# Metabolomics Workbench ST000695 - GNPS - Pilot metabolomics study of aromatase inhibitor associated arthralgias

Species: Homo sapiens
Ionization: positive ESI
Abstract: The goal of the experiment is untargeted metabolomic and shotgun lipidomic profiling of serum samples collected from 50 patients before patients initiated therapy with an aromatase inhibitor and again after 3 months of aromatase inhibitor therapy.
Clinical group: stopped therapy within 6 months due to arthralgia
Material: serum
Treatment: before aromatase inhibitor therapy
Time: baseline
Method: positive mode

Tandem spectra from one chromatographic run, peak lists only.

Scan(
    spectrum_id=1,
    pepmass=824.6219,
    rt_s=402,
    data=[
    (184.0730, 20),
    (185.0757, 2),
    (766.5731, 75),
    (824.6101, 100)
]
)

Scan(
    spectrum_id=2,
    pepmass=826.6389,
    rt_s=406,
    data=[
    (184.0724, 13),
    (768.5861, 100),
    (826.6359, 27)
]
)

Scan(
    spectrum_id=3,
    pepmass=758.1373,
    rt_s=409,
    data=[
    (124.9998, 2),
    (184.0728, 100),
    (185.0763, 3)
]
)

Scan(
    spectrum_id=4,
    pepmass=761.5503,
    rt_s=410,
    data=[
    (86.0978, 4),
    (124.9999, 9),
    (184.0728, 100),
    (184.8491, 2),
    (184.9619, 7),
    (185.0755, 38),
    (496.3378, 3),
    (497.3420, 4),
    (578.5201, 3),
    (759.1439, 19)
]
)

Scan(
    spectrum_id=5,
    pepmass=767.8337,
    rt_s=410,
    data=[
    (124.9995, 2),
    (184.0728, 100),
    (185.0752, 8),
    (527.3317, 2),
    (626.5204, 12),
    (627.5294, 4),
    (757.6187, 9),
    (758.5673, 31),
    (760.5820, 41),
    (761.5845, 10)
]
)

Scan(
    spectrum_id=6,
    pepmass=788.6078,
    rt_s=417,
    data=[
    (124.9997, 1),
    (184.0728, 32),
    (185.0761, 16),
    (186.0776, 7),
    (786.0671, 4),
    (788.6026, 100)
]
)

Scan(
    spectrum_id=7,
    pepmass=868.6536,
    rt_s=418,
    data=[
    (184.0724, 10),
    (810.5968, 100),
    (868.6465, 16)
]
)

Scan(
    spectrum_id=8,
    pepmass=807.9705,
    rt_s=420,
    data=[
    (184.0734, 41),
    (185.0760, 4),
    (786.6000, 94),
    (787.6028, 100),
    (788.6052, 21)
]
)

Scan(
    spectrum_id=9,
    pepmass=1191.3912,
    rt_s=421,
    data=[
    (184.0731, 7),
    (786.6005, 100),
    (787.6030, 15),
    (808.5806, 4),
    (809.5820, 4),
    (810.5996, 47),
    (811.6022, 7),
    (1191.3898, 3)
]
)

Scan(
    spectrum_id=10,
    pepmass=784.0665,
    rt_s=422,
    data=[
    (124.9990, 2),
    (184.0727, 100),
    (185.0760, 4),
    (760.5865, 3),
    (761.5871, 3),
    (762.5868, 4)
]
)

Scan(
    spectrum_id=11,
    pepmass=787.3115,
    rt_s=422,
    data=[
    (86.0979, 3),
    (125.0004, 7),
    (184.0731, 100),
    (185.0762, 32),
    (524.3688, 2),
    (525.3736, 2),
    (785.0730, 12)
]
)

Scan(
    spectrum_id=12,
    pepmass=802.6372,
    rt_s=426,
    data=[
    (184.0735, 19),
    (219.1743, 1),
    (603.5301, 1),
    (742.5710, 2),
    (744.5893, 32),
    (760.5967, 1),
    (775.5995, 2),
    (786.5994, 2),
    (796.6030, 2),
    (802.6293, 100)
]
)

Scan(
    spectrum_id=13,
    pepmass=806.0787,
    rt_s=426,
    data=[
    (184.0732, 33),
    (502.3292, 12),
    (506.3562, 6),
    (604.5446, 5),
    (758.5783, 7),
    (760.5753, 5),
    (784.5781, 13),
    (786.5928, 33),
    (787.6032, 17),
    (806.0769, 100)
]
)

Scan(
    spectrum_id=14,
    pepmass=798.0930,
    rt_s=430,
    data=[
    (124.9998, 3),
    (184.0729, 100),
    (185.0762, 6),
    (760.5839, 2),
    (782.5681, 2),
    (786.5997, 13),
    (787.5976, 11)
]
)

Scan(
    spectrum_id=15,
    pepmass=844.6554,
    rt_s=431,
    data=[
    (184.0732, 12),
    (786.5993, 100),
    (844.6434, 26)
]
)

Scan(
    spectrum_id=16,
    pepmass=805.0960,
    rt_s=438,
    data=[
    (184.0723, 24),
    (746.6045, 100),
    (747.6069, 25),
    (759.6364, 3),
    (785.5834, 2),
    (805.1006, 43)
]
)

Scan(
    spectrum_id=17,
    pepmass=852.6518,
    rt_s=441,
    data=[
    (184.0729, 18),
    (753.5524, 2),
    (793.5099, 2),
    (794.6033, 100),
    (852.6412, 65)
]
)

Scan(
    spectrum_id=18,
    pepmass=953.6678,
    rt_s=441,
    data=[
    (184.0731, 12),
    (759.5572, 3),
    (759.6329, 100),
    (953.6664, 17)
]
)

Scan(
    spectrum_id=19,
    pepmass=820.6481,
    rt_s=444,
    data=[
    (184.0735, 35),
    (762.6000, 100)
]
)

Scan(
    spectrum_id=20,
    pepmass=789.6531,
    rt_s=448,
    data=[
    (86.0977, 2),
    (124.9999, 5),
    (184.0728, 100),
    (185.0759, 38),
    (525.3724, 2),
    (787.0814, 12)
]
)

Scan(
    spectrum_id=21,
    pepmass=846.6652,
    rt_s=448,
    data=[
    (184.0732, 12),
    (788.6127, 100),
    (846.6593, 21)
]
)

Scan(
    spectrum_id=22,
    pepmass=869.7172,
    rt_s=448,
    data=[
    (184.0727, 18),
    (811.5943, 7),
    (811.6644, 100),
    (869.7179, 15)
]
)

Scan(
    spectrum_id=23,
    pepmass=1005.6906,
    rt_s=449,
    data=[
    (184.0722, 11),
    (810.5993, 2),
    (811.5963, 10),
    (811.6640, 100),
    (1005.6924, 20)
]
)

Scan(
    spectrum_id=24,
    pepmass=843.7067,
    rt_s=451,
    data=[
    (184.0732, 17),
    (785.6466, 100),
    (843.6979, 13)
]
)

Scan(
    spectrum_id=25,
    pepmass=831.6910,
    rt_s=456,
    data=[
    (184.0724, 33),
    (773.6469, 60),
    (831.6907, 100)
]
)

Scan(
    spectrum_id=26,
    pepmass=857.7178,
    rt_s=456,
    data=[
    (184.0727, 20),
    (799.6585, 100)
]
)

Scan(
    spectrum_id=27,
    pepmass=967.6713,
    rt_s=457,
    data=[
    (184.0728, 14),
    (773.6467, 100),
    (967.6747, 18)
]
)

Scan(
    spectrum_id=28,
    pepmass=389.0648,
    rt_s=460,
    data=[
    (116.9679, 24),
    (134.9788, 3),
    (195.0366, 100),
    (371.0576, 19),
    (389.0679, 6)
]
)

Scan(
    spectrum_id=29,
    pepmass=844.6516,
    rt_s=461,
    data=[
    (184.0735, 12),
    (785.5447, 7),
    (786.5984, 100)
]
)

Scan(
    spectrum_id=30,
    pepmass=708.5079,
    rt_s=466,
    data=[
    (439.1958, 5),
    (495.2652, 20),
    (551.3272, 25),
    (607.3879, 33),
    (607.4254, 4),
    (651.2264, 4),
    (663.4510, 70),
    (667.2350, 35),
    (708.5051, 100)
]
)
